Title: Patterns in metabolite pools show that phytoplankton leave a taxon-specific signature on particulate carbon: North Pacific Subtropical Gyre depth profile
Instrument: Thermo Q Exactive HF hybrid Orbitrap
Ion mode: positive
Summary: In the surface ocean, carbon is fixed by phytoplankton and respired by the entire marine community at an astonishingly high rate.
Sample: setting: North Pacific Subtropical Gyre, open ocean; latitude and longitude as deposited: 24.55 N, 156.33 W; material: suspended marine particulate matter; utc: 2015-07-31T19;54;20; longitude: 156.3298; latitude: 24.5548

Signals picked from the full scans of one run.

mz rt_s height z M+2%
131.035 532 4.2e4 - -
123.046 532 8.0e4 - -
295.191 533 9.4e4 1 -
277.180 533 6.6e4 1 -
358.259 533 4.9e4 - -
371.222 533 6.5e4 1 -
267.159 533 5.5e4 - -
351.217 533 1.9e5 1 -
396.275 533 7.4e4 1 -
111.021 535 2.8e5 - -
289.107 535 1.5e5 1 -
309.170 535 1.3e5 1 -
307.227 536 6.3e4 1 -
419.243 536 8.0e4 1 -
135.097 536 4.1e5 1 -
192.096 537 4.2e5 1 4
359.243 537 2.8e5 1 -
313.179 537 1.4e5 - -
193.102 537 1.4e5 1 -
216.096 537 9.8e4 - -
268.180 537 8.2e4 - -
134.090 537 7.3e4 - -
136.100 537 4.0e4 - -
307.097 537 9.4e4 1 -
311.185 537 6.7e4 - -
156.991 538 1.2e5 - -
231.138 538 6.8e4 - -
249.149 538 5.3e4 - -
156.991 539 1.2e5 - -
217.105 539 7.1e4 - -
273.112 541 8.8e4 1 -
343.191 541 5.1e4 1 -
313.105 541 4.3e4 - -
315.196 541 4.5e4 - -
351.217 542 9.8e4 1 -
396.275 542 7.4e4 1 -
419.243 542 6.5e4 1 -
216.096 542 4.0e4 - -
368.243 542 4.7e4 - -
131.035 542 4.0e4 - -
156.991 542 1.2e5 - -
216.096 543 3.9e4 - -
230.248 543 6.2e4 - -
111.021 544 2.7e5 - -
141.047 544 8.3e4 - -
417.228 544 1.3e5 1 -
293.175 544 5.5e4 - -
354.228 545 8.1e4 1 -
253.107 545 7.3e4 - -
329.005 545 7.3e4 - -
327.008 545 6.5e4 - -
331.152 545 4.9e4 - -
301.285 545 4.3e4 - -
98.985 545 1.0e5 - -
254.212 545 5.3e4 - -
326.196 545 5.3e4 - -
235.097 545 4.0e4 - -
156.991 546 1.1e5 - -
272.222 546 6.4e4 - -
309.170 546 1.3e5 1 -
387.217 547 4.9e4 - -
376.260 547 2.5e5 1 -
393.286 547 1.8e5 1 -
421.318 547 1.2e5 1 -
398.242 547 4.9e4 - -
351.217 547 1.9e5 1 -
396.275 547 1.7e5 1 -
368.243 547 1.4e5 1 -
156.991 547 1.2e5 - -
498.328 547 9.2e4 1 -
373.199 547 7.9e4 1 -
333.206 547 4.6e4 - -
305.211 548 1.1e5 1 -
167.107 548 7.7e4 - -
216.096 548 4.4e4 - -
91.030 550 3.9e4 - -
297.206 550 3.9e4 - -
371.222 552 7.8e4 1 -
399.217 552 4.6e4 1 -
131.035 552 4.2e4 - -
417.228 552 1.9e5 1 -
228.612 552 1.3e5 2 -
353.211 552 6.9e4 1 -
431.163 552 4.7e4 - -
415.191 552 4.4e4 1 -
208.099 553 3.3e5 2 -
111.021 553 2.6e5 - -
390.137 553 4.5e4 - -
239.128 553 3.9e4 - -
141.047 553 1.1e5 - -
127.039 553 9.3e4 - -
321.243 553 3.9e4 - -
111.021 555 2.6e5 - -
618.328 556 6.8e4 1 -
623.283 556 6.6e4 1 -
216.095 556 4.3e4 - -
396.275 556 8.1e4 1 -
94.546 556 5.9e4 - -
333.206 557 3.8e5 1 -
351.217 557 2.2e5 1 -
